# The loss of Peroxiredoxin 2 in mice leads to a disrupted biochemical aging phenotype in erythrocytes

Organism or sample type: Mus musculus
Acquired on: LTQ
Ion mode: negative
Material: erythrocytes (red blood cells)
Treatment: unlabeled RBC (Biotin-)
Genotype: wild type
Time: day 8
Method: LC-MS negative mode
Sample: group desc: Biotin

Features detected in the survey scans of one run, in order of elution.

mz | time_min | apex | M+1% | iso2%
283.1 | 0.59 | 1.2e4 | - | -
338.1 | 0.59 | 9.4e3 | - | -
275.1 | 0.59 | 4.6e3 | 20 | -
558.6 | 0.59 | 7.2e3 | - | -
403.0 | 0.59 | 4.4e3 | - | -
370.7 | 0.59 | 2.9e3 | - | -
226.3 | 0.59 | 1.8e3 | - | -
379.0 | 0.59 | 1.6e3 | - | -
443.1 | 0.59 | 1.4e3 | - | -
386.9 | 0.60 | 1.7e4 | 11 | -
366.8 | 0.60 | 1.4e4 | 20 | 12
484.7 | 0.60 | 1.3e4 | 25 | -
229.1 | 0.60 | 9.0e3 | - | -
451.7 | 0.60 | 8.9e3 | 19 | -
888.9 | 0.60 | 4.0e3 | - | -
500.7 | 0.60 | 3.9e3 | 50 | -
533.4 | 0.60 | 2.7e3 | - | -
512.7 | 0.60 | 2.4e3 | - | -
600.6 | 0.60 | 2.1e3 | - | -
862.0 | 0.60 | 2.0e3 | - | -
334.1 | 0.60 | 1.9e3 | - | -
679.6 | 0.60 | 1.8e3 | - | -
693.0 | 0.60 | 1.7e3 | - | -
954.3 | 0.60 | 1.4e3 | - | -
103.2 | 0.61 | 1.5e4 | - | -
269.0 | 0.61 | 1.4e4 | 7 | 18
134.1 | 0.61 | 1.2e4 | - | -
562.4 | 0.61 | 1.0e4 | - | -
582.7 | 0.61 | 8.0e3 | - | -
490.6 | 0.61 | 6.4e3 | - | -
294.9 | 0.61 | 5.7e3 | - | -
424.6 | 0.61 | 5.6e3 | - | -
680.4 | 0.61 | 5.6e3 | 21 | -
799.1 | 0.61 | 5.5e3 | - | -
549.7 | 0.61 | 5.4e3 | 34 | -
647.7 | 0.61 | 4.1e3 | - | -
660.4 | 0.61 | 3.7e3 | - | -
782.0 | 0.61 | 3.4e3 | - | -
522.8 | 0.61 | 3.2e3 | - | -
316.4 | 0.61 | 3.1e3 | - | -
294.2 | 0.61 | 3.1e3 | - | -
729.7 | 0.61 | 2.9e3 | - | -
533.9 | 0.61 | 2.7e3 | - | -
417.0 | 0.61 | 2.5e3 | - | -
481.8 | 0.61 | 2.2e3 | - | -
599.6 | 0.61 | 2.2e3 | - | -
554.6 | 0.61 | 2.1e3 | 38 | -
686.2 | 0.61 | 2.1e3 | - | -
632.7 | 0.61 | 1.7e3 | - | -
758.6 | 0.61 | 1.6e3 | - | -
745.5 | 0.61 | 1.5e3 | - | -
296.8 | 0.61 | 1.5e3 | - | -
848.0 | 0.61 | 1.4e3 | - | -
470.9 | 0.61 | 1.4e3 | - | -
454.7 | 0.61 | 1.3e4 | - | -
252.5 | 0.61 | 1.1e4 | - | -
175.1 | 0.61 | 9.6e3 | - | -
552.6 | 0.61 | 7.9e3 | - | -
782.5 | 0.61 | 6.2e3 | - | -
646.8 | 0.61 | 5.1e3 | - | -
650.6 | 0.61 | 3.6e3 | - | -
587.9 | 0.61 | 2.3e3 | - | -
744.8 | 0.61 | 2.3e3 | - | -
743.2 | 0.61 | 2.2e3 | - | -
715.0 | 0.61 | 2.1e3 | - | -
426.9 | 0.61 | 2.0e3 | 32 | -
420.5 | 0.61 | 1.9e3 | - | -
315.0 | 0.61 | 1.8e3 | - | -
781.3 | 0.61 | 1.8e3 | - | -
750.1 | 0.61 | 1.7e3 | - | -
502.7 | 0.61 | 1.5e3 | - | -
693.7 | 0.61 | 1.5e3 | - | -
366.7 | 0.62 | 1.4e4 | 20 | -
402.4 | 0.62 | 6.0e3 | - | -
370.4 | 0.62 | 5.4e3 | - | -
741.8 | 0.62 | 3.9e3 | - | -
651.7 | 0.62 | 2.8e3 | - | -
620.8 | 0.62 | 2.0e3 | - | -
631.8 | 0.62 | 1.9e3 | - | -
544.8 | 0.62 | 1.9e3 | - | -
246.3 | 0.62 | 1.8e3 | - | -
421.1 | 0.62 | 1.7e3 | - | -
507.9 | 0.62 | 1.6e3 | - | -
662.4 | 0.63 | 5.8e3 | - | -
539.7 | 0.63 | 3.7e3 | - | -
232.0 | 0.63 | 3.7e3 | - | -
114.3 | 0.63 | 3.1e3 | - | -
290.2 | 0.63 | 2.6e3 | - | -
210.1 | 0.63 | 2.5e3 | - | -
574.2 | 0.63 | 2.3e3 | - | -
257.3 | 0.63 | 2.2e3 | - | -
906.7 | 0.63 | 2.1e3 | - | -
721.2 | 0.63 | 1.8e3 | - | -
341.8 | 0.63 | 1.6e4 | - | -
444.9 | 0.63 | 1.1e4 | - | -
542.7 | 0.63 | 7.0e3 | - | -
174.1 | 0.63 | 6.0e3 | - | -
176.0 | 0.63 | 5.3e3 | - | -
322.0 | 0.63 | 2.4e3 | - | -
376.3 | 0.63 | 1.8e3 | - | -
